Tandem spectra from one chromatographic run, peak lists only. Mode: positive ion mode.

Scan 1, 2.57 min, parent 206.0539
104.055(5)
105.037(3)
118.070(3)
120.085(4)
132.049(77)
133.053(4)
146.064(3)
160.043(19)
178.054(100)
179.056(7)

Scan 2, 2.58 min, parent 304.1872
84.086(19)
85.033(62)
110.076(21)
115.080(24)
125.064(100)
137.111(61)
143.074(32)
227.095(19)
244.031(22)
264.210(29)

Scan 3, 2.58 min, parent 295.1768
84.049(14)
86.101(43)
107.054(11)
120.085(100)
121.088(9)
130.091(10)
136.079(21)
164.096(17)
166.091(21)
186.094(12)

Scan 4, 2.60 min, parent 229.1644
70.070(30)
72.086(8)
84.086(5)
86.101(54)
107.054(5)
110.075(7)
116.075(100)
117.076(4)
123.047(6)
149.064(7)

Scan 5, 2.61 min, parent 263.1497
70.071(38)
84.086(26)
86.102(15)
110.075(28)
120.085(31)
137.063(34)
142.069(22)
170.064(100)
175.124(12)
188.075(35)

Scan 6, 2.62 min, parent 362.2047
84.049(20)
86.101(23)
102.059(24)
132.106(32)
140.074(58)
168.069(21)
185.096(22)
197.131(36)
203.106(100)
243.136(29)

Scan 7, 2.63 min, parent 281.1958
84.086(5)
86.101(24)
107.055(5)
136.079(10)
137.064(100)
138.066(6)
175.128(11)
193.137(11)
238.157(4)
264.163(5)

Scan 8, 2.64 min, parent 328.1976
70.071(14)
95.065(9)
110.075(60)
137.063(9)
156.080(17)
213.129(7)
217.121(11)
254.165(7)
282.184(100)
283.182(13)

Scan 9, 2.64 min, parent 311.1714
84.085(39)
86.102(29)
110.076(77)
116.075(20)
130.089(36)
137.111(29)
140.075(100)
209.032(22)
266.189(32)
309.201(29)

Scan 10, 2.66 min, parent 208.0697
116.054(12)
132.049(3)
134.064(16)
144.049(23)
148.043(6)
162.059(100)
163.063(6)

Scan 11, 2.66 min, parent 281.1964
84.085(6)
86.102(29)
110.077(6)
121.081(9)
136.079(9)
137.064(100)
138.067(9)
175.126(18)
193.138(21)
238.159(8)

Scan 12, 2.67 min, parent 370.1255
70.071(4)
110.076(6)
127.045(3)
136.080(3)
162.059(100)
163.062(12)
175.124(4)
190.053(12)
204.070(5)
208.066(9)

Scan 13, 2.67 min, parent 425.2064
120.085(16)
136.080(20)
144.085(68)
162.060(19)
196.101(32)
214.110(55)
217.101(32)
232.121(28)
389.172(100)
390.176(20)

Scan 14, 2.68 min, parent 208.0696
92.054(2)
116.054(14)
134.064(17)
144.049(27)
148.043(8)
162.059(100)
163.062(7)

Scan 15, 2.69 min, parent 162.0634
89.043(36)
91.059(4)
106.069(7)
107.053(11)
116.054(100)
117.059(11)
133.056(6)
134.064(38)
144.049(61)
145.052(6)

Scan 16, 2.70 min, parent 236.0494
110.076(12)
133.056(23)
134.064(18)
144.049(21)
161.051(37)
162.060(100)
163.061(12)
176.077(17)
178.054(32)
220.033(14)

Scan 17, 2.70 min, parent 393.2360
86.102(17)
150.095(34)
164.111(24)
198.117(24)
212.132(24)
216.125(62)
230.142(100)
307.169(36)
309.184(72)
355.190(29)

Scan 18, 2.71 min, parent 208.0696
92.054(3)
116.054(15)
134.064(18)
144.049(28)
145.052(2)
148.043(9)
162.059(100)
163.062(7)

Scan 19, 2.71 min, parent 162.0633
89.043(41)
105.049(4)
106.070(6)
107.054(13)
116.054(100)
117.059(10)
133.056(8)
134.064(36)
144.049(60)
145.052(7)

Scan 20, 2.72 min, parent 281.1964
86.101(27)
110.076(3)
137.064(100)
138.067(9)
147.096(7)
151.079(3)
162.059(7)
179.072(4)
225.082(2)
264.163(6)

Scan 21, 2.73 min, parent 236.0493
116.053(11)
133.056(10)
134.064(22)
144.046(18)
161.052(31)
162.059(100)
163.062(11)
178.055(21)
208.008(10)
210.047(11)

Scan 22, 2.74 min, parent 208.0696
92.054(2)
116.054(14)
134.064(18)
144.049(27)
145.052(2)
148.043(9)
162.059(100)
163.062(7)

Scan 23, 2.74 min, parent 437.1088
162.059(26)
163.062(3)
190.054(3)
208.064(6)
230.046(100)
231.049(11)
231.115(3)
264.022(6)
282.031(15)
435.275(2)

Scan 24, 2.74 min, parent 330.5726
162.059(100)
163.062(10)
190.053(6)
202.021(8)
210.047(8)
220.031(8)
238.041(13)
256.053(14)
264.021(18)
282.032(41)

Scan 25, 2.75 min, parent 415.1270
162.059(100)
163.062(10)
190.053(24)
191.057(3)
208.064(41)
209.067(4)

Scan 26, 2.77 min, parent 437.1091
162.059(25)
163.062(3)
190.053(4)
208.064(4)
230.046(100)
231.049(10)
231.116(2)
264.021(6)
282.032(12)
300.042(2)

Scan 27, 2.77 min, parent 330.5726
162.059(100)
163.062(10)
210.047(8)
220.032(10)
228.058(6)
238.041(12)
254.036(6)
256.052(13)
264.020(17)
282.032(35)

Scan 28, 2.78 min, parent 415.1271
162.059(100)
163.062(10)
190.053(24)
191.056(3)
208.064(38)
209.067(4)

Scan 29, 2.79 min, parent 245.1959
85.033(14)
86.101(81)
120.084(14)
134.063(13)
144.049(17)
162.059(100)
210.048(13)
220.032(15)
228.058(12)
238.041(23)

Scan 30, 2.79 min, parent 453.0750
86.101(75)
110.075(21)
136.079(18)
162.060(67)
190.052(16)
208.065(22)
245.190(100)
246.190(19)
264.022(22)
282.030(71)

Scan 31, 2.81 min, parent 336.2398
100.081(100)
107.054(49)
110.075(24)
136.080(25)
146.064(36)
162.059(36)
171.153(35)
206.120(34)
220.136(36)
319.205(30)

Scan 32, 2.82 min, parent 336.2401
100.081(100)
107.054(49)
136.079(28)
146.065(31)
147.058(29)
162.058(27)
171.153(32)
206.120(33)
220.135(38)
319.204(29)

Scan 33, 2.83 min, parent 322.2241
110.075(17)
151.127(100)
162.060(16)
235.183(36)
276.210(33)
278.136(38)
278.225(100)
279.226(16)
280.169(27)
280.207(43)

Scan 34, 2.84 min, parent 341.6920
86.102(25)
110.075(100)
121.080(7)
147.059(32)
162.060(6)
221.105(8)
249.101(7)
253.098(7)
306.124(10)
324.133(15)

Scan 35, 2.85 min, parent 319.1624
151.127(31)
231.080(22)
235.184(13)
259.122(31)
277.133(100)
278.135(12)
278.226(25)
280.203(13)
284.118(19)
302.128(35)

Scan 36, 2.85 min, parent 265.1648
72.086(15)
103.058(9)
116.074(13)
117.038(19)
120.085(89)
145.032(79)
149.065(15)
162.059(12)
177.059(100)
178.061(9)

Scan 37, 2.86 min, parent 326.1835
84.085(4)
110.076(13)
120.085(6)
136.081(7)
162.058(5)
253.157(6)
262.158(8)
265.161(5)
280.168(100)
281.171(13)

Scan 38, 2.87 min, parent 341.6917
86.101(25)
110.076(100)
156.080(6)
162.059(11)
176.086(7)
221.106(8)
267.113(7)
288.113(6)
306.122(12)
324.135(12)

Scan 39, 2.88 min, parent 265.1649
70.070(5)
72.086(9)
103.059(11)
116.075(22)
117.038(15)
120.085(100)
121.088(9)
145.033(52)
149.064(15)
177.058(67)

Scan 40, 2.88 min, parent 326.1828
86.102(8)
107.053(5)
110.076(13)
120.085(12)
136.080(10)
147.116(4)
262.157(8)
265.156(5)
280.169(100)
281.174(10)

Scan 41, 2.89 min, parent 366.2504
100.080(68)
110.075(49)
120.085(41)
130.089(16)
137.064(100)
156.081(20)
175.123(15)
187.149(15)
236.131(92)
250.148(30)

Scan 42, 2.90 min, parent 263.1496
70.071(8)
72.086(8)
103.059(11)
116.075(21)
120.085(100)
121.089(6)
145.033(6)
166.090(3)
177.060(5)
221.060(2)

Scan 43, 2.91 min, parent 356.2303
84.049(11)
110.076(100)
116.074(10)
146.064(30)
156.081(42)
182.132(9)
183.117(17)
243.137(9)
310.216(37)
354.206(12)

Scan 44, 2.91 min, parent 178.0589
92.056(6)
93.037(5)
104.054(12)
105.049(5)
110.065(13)
132.049(100)
133.051(7)
136.043(15)
150.059(5)
160.043(7)

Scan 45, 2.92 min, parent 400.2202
70.071(15)
86.101(14)
110.076(57)
156.081(15)
173.094(11)
187.112(23)
202.113(13)
229.158(27)
354.205(100)
355.206(24)

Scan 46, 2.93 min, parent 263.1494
70.071(6)
72.086(5)
93.075(2)
103.059(11)
110.075(2)
116.075(23)
120.085(100)
121.089(6)

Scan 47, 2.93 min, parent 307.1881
70.071(100)
86.102(41)
110.076(57)
112.092(92)
137.064(49)
170.100(35)
175.125(29)
221.169(30)
264.209(56)
266.191(24)

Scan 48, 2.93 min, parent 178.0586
69.003(4)
77.044(5)
95.055(4)
104.053(7)
110.064(18)
132.049(100)
133.052(5)
136.043(20)
150.060(8)
160.041(11)

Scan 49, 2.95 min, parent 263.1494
70.071(6)
84.086(2)
93.074(3)
103.059(12)
116.075(25)
120.085(100)
121.088(8)
130.069(2)
145.032(2)
161.137(3)

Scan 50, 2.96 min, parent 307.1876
70.071(100)
86.102(12)
110.076(45)
112.091(100)
128.075(21)
137.064(37)
156.081(14)
170.100(25)
175.124(16)
221.105(19)

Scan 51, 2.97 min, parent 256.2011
84.086(4)
96.085(5)
107.089(4)
109.094(4)
110.075(5)
124.117(4)
220.173(63)
221.177(8)
238.183(100)
239.186(10)

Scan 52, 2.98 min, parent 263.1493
70.071(5)
84.086(4)
103.059(14)
110.075(3)
116.075(22)
120.085(100)
121.089(8)
158.066(2)

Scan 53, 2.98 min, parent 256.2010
96.085(4)
108.085(5)
110.076(3)
110.100(3)
122.100(4)
124.116(3)
220.173(60)
221.176(8)
238.184(100)
239.187(12)

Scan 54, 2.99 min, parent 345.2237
86.102(75)
110.075(45)
116.076(38)
127.091(57)
132.049(67)
141.107(78)
169.101(54)
186.127(100)
244.110(56)
330.122(95)

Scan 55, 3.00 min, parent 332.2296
105.061(25)
128.112(15)
132.049(100)
133.052(12)
146.065(13)
173.132(73)
188.074(26)
216.117(10)
244.111(33)
330.124(43)

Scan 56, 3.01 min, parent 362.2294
85.034(55)
95.090(59)
109.105(28)
137.100(77)
139.080(31)
155.110(31)
165.095(100)
187.148(24)
197.085(28)
239.131(86)

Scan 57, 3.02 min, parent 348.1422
70.071(14)
86.101(36)
105.061(14)
110.075(17)
132.049(55)
142.090(18)
173.134(17)
187.110(28)
244.111(50)
330.122(100)

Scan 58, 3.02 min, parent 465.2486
70.071(19)
110.076(5)
136.080(5)
156.082(5)
159.117(33)
182.085(4)
187.113(5)
201.129(4)
279.137(100)
280.140(15)

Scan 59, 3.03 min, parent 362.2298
85.033(87)
86.101(30)
95.090(62)
109.105(38)
137.100(100)
139.080(49)
155.111(30)
165.096(97)
197.085(58)
239.131(80)

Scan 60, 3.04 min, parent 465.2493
70.071(20)
86.102(7)
110.075(6)
136.080(7)
156.081(8)
159.116(40)
182.085(7)
187.111(7)
279.137(100)
280.140(18)

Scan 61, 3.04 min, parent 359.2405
85.034(28)
86.101(70)
109.105(41)
137.100(31)
165.095(37)
183.115(50)
197.085(100)
228.138(33)
229.120(43)
239.096(28)

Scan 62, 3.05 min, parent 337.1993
70.071(100)
86.102(32)
112.091(88)
120.085(39)
147.117(27)
162.059(38)
167.075(31)
188.086(52)
289.206(62)
322.142(93)

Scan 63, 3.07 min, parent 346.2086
72.087(29)
86.102(64)
132.107(19)
141.107(21)
142.091(39)
155.122(32)
156.105(18)
187.111(69)
201.127(100)
204.177(18)

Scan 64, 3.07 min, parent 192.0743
91.059(4)
110.076(2)
118.069(6)
128.054(43)
129.055(4)
132.048(10)
133.106(2)
146.064(100)
147.067(9)
149.111(3)

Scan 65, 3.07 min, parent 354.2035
84.085(19)
86.101(24)
120.086(100)
129.106(23)
130.092(19)
136.080(23)
147.117(32)
260.201(18)
308.201(46)
354.203(21)

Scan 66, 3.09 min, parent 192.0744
91.059(2)
118.070(5)
128.054(47)
129.055(5)
132.048(18)
146.064(100)
147.067(7)

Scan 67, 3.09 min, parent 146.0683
77.043(3)
91.059(16)
95.055(4)
101.044(4)
105.049(6)
117.061(8)
118.069(7)
128.054(100)
129.050(34)
130.049(5)

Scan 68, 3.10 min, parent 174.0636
91.058(10)
104.054(14)
105.049(5)
118.070(8)
128.054(100)
129.050(16)
132.048(38)
133.053(5)
146.064(84)
147.066(9)

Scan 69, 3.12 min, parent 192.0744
91.059(2)
104.054(2)
118.069(6)
128.053(50)
129.053(5)
132.048(19)
146.064(100)
147.067(7)

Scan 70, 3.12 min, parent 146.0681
91.059(16)
95.054(3)
101.043(4)
105.049(6)
117.061(9)
118.069(7)
119.054(3)
128.054(100)
129.050(31)
130.046(5)

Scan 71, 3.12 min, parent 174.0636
91.059(9)
104.054(10)
105.050(6)
117.061(4)
118.070(9)
128.054(100)
129.054(14)
132.048(35)
146.064(72)
147.067(6)

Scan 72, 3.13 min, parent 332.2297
72.086(58)
74.065(29)
86.101(70)
123.048(33)
128.111(52)
132.106(55)
173.133(77)
187.148(37)
215.143(25)
233.154(100)

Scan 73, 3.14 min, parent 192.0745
91.059(2)
104.054(2)
118.069(6)
128.054(52)
129.054(5)
132.048(20)
146.064(100)
147.067(7)

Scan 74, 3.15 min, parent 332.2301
72.086(53)
86.101(100)
123.048(63)
132.107(57)
143.122(47)
173.131(55)
175.080(70)
175.123(35)
187.148(35)
233.154(59)

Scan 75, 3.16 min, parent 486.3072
70.071(8)
86.102(12)
110.074(7)
157.102(14)
157.138(17)
185.096(16)
185.133(21)
215.143(100)
216.146(13)
302.174(18)

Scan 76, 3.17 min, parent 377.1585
172.091(14)
198.069(3)
200.084(5)
216.080(9)
243.091(100)
244.094(12)
359.138(4)

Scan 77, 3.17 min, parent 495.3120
112.116(20)
155.122(26)
225.094(18)
350.178(16)
421.215(33)
452.257(30)
466.272(100)
467.275(34)
478.273(40)
479.275(14)

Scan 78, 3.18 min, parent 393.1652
136.080(9)
166.065(10)
216.092(100)
217.096(13)
230.107(15)
240.091(46)
241.094(8)
246.101(13)
279.136(12)
300.113(60)

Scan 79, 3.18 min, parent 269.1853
105.074(25)
110.076(24)
120.085(100)
133.105(30)
137.064(85)
144.086(21)
147.119(23)
175.123(20)
179.111(20)
181.054(27)

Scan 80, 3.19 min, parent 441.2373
120.085(34)
171.084(14)
177.057(15)
198.096(42)
246.115(20)
264.126(37)
311.177(19)
357.184(100)
358.185(22)
405.203(29)

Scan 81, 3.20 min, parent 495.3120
112.117(26)
129.143(16)
155.122(37)
225.095(26)
350.178(18)
421.215(39)
452.257(30)
466.272(100)
467.276(35)
478.273(43)

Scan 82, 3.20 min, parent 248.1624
84.086(13)
91.059(10)
112.116(20)
113.076(12)
120.061(10)
131.053(11)
155.122(61)
210.071(14)
225.095(100)
226.098(13)

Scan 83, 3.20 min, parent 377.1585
86.101(2)
110.076(2)
120.085(4)
172.091(12)
198.070(3)
200.085(4)
216.080(9)
243.091(100)
244.094(11)
359.139(5)

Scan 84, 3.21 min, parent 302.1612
114.060(8)
116.075(5)
125.075(4)
130.069(14)
132.085(34)
142.069(6)
144.085(8)
159.096(100)
160.099(10)
170.064(15)

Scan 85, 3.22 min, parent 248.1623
84.086(14)
91.059(9)
107.054(10)
112.117(23)
113.075(12)
131.053(11)
155.122(58)
210.071(13)
225.095(100)
226.097(14)

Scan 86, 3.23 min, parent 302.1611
114.059(7)
116.075(6)
130.069(14)
132.085(31)
142.069(7)
144.085(9)
159.096(100)
160.099(9)
170.064(16)
285.126(4)

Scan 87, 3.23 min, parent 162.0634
89.043(24)
92.055(22)
116.054(100)
120.048(43)
130.070(5)
134.065(5)
144.047(35)
145.052(6)

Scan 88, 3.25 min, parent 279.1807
69.076(8)
84.086(15)
86.101(100)
120.085(80)
130.070(8)
159.097(16)
166.090(8)
167.110(14)
170.064(18)
191.074(13)

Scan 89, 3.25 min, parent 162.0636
89.043(33)
92.054(18)
116.054(100)
117.054(7)
120.048(23)
144.048(51)
145.049(6)

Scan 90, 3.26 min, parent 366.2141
72.086(29)
74.065(20)
110.075(38)
120.084(58)
128.111(100)
136.080(29)
159.097(33)
166.089(66)
173.132(44)
267.137(32)

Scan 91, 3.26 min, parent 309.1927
86.102(7)
110.075(11)
114.095(47)
120.083(8)
131.122(19)
137.064(100)
138.068(8)
250.146(10)
265.121(7)
293.117(10)

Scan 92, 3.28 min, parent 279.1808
69.076(7)
84.085(7)
86.102(100)
120.085(61)
130.070(7)
132.083(10)
159.096(9)
166.090(11)
170.064(12)
191.075(27)

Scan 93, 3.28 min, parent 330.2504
72.086(86)
86.101(35)
110.076(16)
132.106(13)
171.154(100)
173.133(22)
185.169(13)
199.147(14)
231.174(14)
268.101(12)

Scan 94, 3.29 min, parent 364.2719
107.054(16)
110.076(29)
120.084(30)
127.128(17)
128.111(100)
136.079(23)
147.049(16)
160.083(16)
199.185(17)
206.121(29)

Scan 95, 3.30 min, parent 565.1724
177.058(88)
267.174(40)
325.073(60)
337.073(48)
349.073(41)
379.084(100)
391.084(62)
409.095(80)
427.104(47)
511.127(46)

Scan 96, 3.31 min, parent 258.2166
70.071(2)
81.075(5)
95.091(4)
110.076(3)
222.189(35)
223.192(6)
238.180(2)
240.199(100)
241.203(10)

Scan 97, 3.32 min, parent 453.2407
85.033(28)
86.101(35)
110.075(27)
126.026(72)
200.142(37)
203.132(29)
206.121(32)
280.143(26)
328.215(100)
451.214(28)

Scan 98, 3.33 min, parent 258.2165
70.071(3)
81.075(4)
84.086(4)
93.075(3)
95.090(8)
110.076(4)
222.188(37)
223.191(5)
240.199(100)
241.203(11)

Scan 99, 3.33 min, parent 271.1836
84.086(16)
107.054(100)
112.117(40)
135.048(17)
150.071(56)
155.122(57)
163.079(21)
165.095(23)
191.074(47)
206.121(13)

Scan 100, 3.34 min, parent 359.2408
86.102(100)
120.084(23)
141.106(60)
155.121(62)
166.090(36)
183.117(46)
187.111(29)
200.142(73)
201.127(20)
212.095(30)

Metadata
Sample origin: Mus musculus
Acquired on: impact
Sample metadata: method: LC-MS C18 positive ESI, maXis Impact; latitude and longitude as deposited: 32.84 N, 117.26 W; extract: 50% methanol; time: day 17 post-infection; treatment: uninfected control; health: healthy; infection phase: post; material: feces
Tags: Chagas, fecal, Trypanosoma cruzi
MassIVE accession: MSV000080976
